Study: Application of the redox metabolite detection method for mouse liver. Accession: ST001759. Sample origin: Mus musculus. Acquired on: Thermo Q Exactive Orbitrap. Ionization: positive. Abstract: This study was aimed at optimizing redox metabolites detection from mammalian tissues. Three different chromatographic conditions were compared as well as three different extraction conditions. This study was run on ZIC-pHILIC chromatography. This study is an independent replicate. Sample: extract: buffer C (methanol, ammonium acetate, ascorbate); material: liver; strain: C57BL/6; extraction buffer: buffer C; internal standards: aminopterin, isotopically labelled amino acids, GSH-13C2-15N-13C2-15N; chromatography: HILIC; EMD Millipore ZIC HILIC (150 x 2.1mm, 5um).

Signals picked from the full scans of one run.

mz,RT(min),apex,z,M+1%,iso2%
348.070,9.05,1.5e8,1,11,2
136.061,9.05,3.6e6,1,7,-
233.113,9.05,1.1e6,1,9,-
104.107,9.05,8.0e5,-,-,-
695.132,9.05,7.3e5,1,24,-
126.017,9.05,5.7e5,-,-,-
97.029,9.05,5.1e5,-,-,-
177.039,9.08,7.6e5,-,-,-
723.113,9.08,6.7e5,1,23,-
370.052,9.08,5.4e5,-,-,-
198.097,9.08,4.3e5,-,-,-
147.069,9.08,3.9e5,-,-,-
130.055,9.08,3.3e5,-,-,-
126.022,9.10,9.1e7,1,2,5
108.011,9.10,8.4e5,-,-,-
348.052,9.10,6.4e5,-,-,-
598.100,9.10,6.1e5,-,-,-
129.066,9.13,1.4e6,-,-,-
170.058,9.13,1.2e6,-,-,-
773.076,9.13,9.1e5,-,-,-
127.021,9.13,8.6e5,-,-,-
751.094,9.13,5.6e5,1,29,28
876.108,9.13,3.7e5,1,25,32
251.036,9.15,5.5e6,1,5,10
146.092,9.15,2.9e6,-,-,-
118.086,9.15,1.4e6,-,-,-
626.080,9.15,1.0e6,1,21,23
114.091,9.15,8.8e5,1,10,-
376.051,9.15,7.6e5,-,-,-
167.048,9.15,5.8e5,-,-,-
162.112,9.15,5.8e5,-,-,-
398.033,9.15,5.7e5,-,-,-
143.048,9.15,5.3e5,-,-,-
204.123,9.15,4.1e5,-,-,-
127.019,9.15,3.5e5,-,-,-
84.044,9.17,4.7e6,1,6,-
501.066,9.17,1.6e6,1,12,19
101.071,9.17,1.5e6,1,6,-
171.076,9.17,9.2e5,1,11,-
148.004,9.17,8.2e5,-,-,-
126.018,9.17,5.5e5,-,-,-
147.076,9.20,1.3e8,1,6,1
130.050,9.20,1.1e8,1,0,1
131.053,9.20,5.8e6,1,11,-
128.026,9.20,5.9e5,-,-,-
110.027,9.20,3.7e5,-,-,-
148.073,9.25,1.0e6,-,-,-
147.083,9.25,6.5e5,-,-,-
130.055,9.25,5.9e5,-,-,-
345.078,9.25,5.0e5,1,15,-
147.071,9.27,9.5e5,-,-,-
130.045,9.27,8.2e5,-,-,-
664.116,9.30,1.4e7,1,25,6
74.096,9.30,9.4e6,1,5,-
146.092,9.30,9.0e6,1,5,-
332.561,9.30,2.3e6,2,23,-
542.069,9.30,5.8e5,1,14,-
130.055,9.30,5.2e5,-,-,-
73.790,9.30,4.5e5,-,-,-
131.047,9.30,4.1e5,-,-,-
123.055,9.32,2.4e6,1,6,-
251.069,9.32,2.0e6,1,10,6
190.071,9.32,1.7e6,1,9,-
189.123,9.32,1.2e6,1,10,-
133.061,9.32,7.1e5,-,-,-
172.060,9.32,4.4e5,-,-,-
169.058,9.35,7.3e5,-,-,-
147.084,9.35,3.9e5,-,-,-
261.144,9.37,1.1e7,1,12,-
90.055,9.40,1.0e6,-,-,-
144.982,9.40,3.6e5,-,-,-
74.096,9.42,8.1e6,-,-,-
104.071,9.50,8.8e5,-,-,-
308.091,9.52,1.5e8,1,11,4
615.174,9.52,2.9e6,1,26,9
90.055,9.52,1.3e6,1,4,-
637.157,9.52,1.3e6,1,22,10
332.068,9.52,5.0e5,1,15,-
179.048,9.54,1.8e6,1,5,6
233.059,9.54,7.9e5,1,10,-
76.022,9.54,5.9e5,-,-,-
123.055,9.57,8.2e5,-,-,-
330.073,9.59,1.2e7,1,10,1
194.058,9.59,1.7e6,1,8,-
346.047,9.59,1.7e6,1,10,-
104.071,9.59,1.5e6,1,5,-
659.139,9.59,3.8e5,1,28,-
168.044,9.59,3.5e5,-,-,-
90.055,9.62,1.1e6,-,-,-
152.049,9.67,8.2e5,-,-,-
76.039,9.67,5.4e5,-,-,-
352.054,9.67,4.4e5,-,-,-
148.060,9.69,2.2e7,1,6,1
114.091,9.69,7.2e5,-,-,-
106.050,9.69,6.8e5,-,-,-
102.055,9.72,6.2e5,-,-,-
222.079,9.74,1.5e6,1,8,5
238.045,9.74,6.2e5,-,-,-
118.061,9.74,5.5e5,-,-,-
425.044,9.74,4.1e5,1,19,-
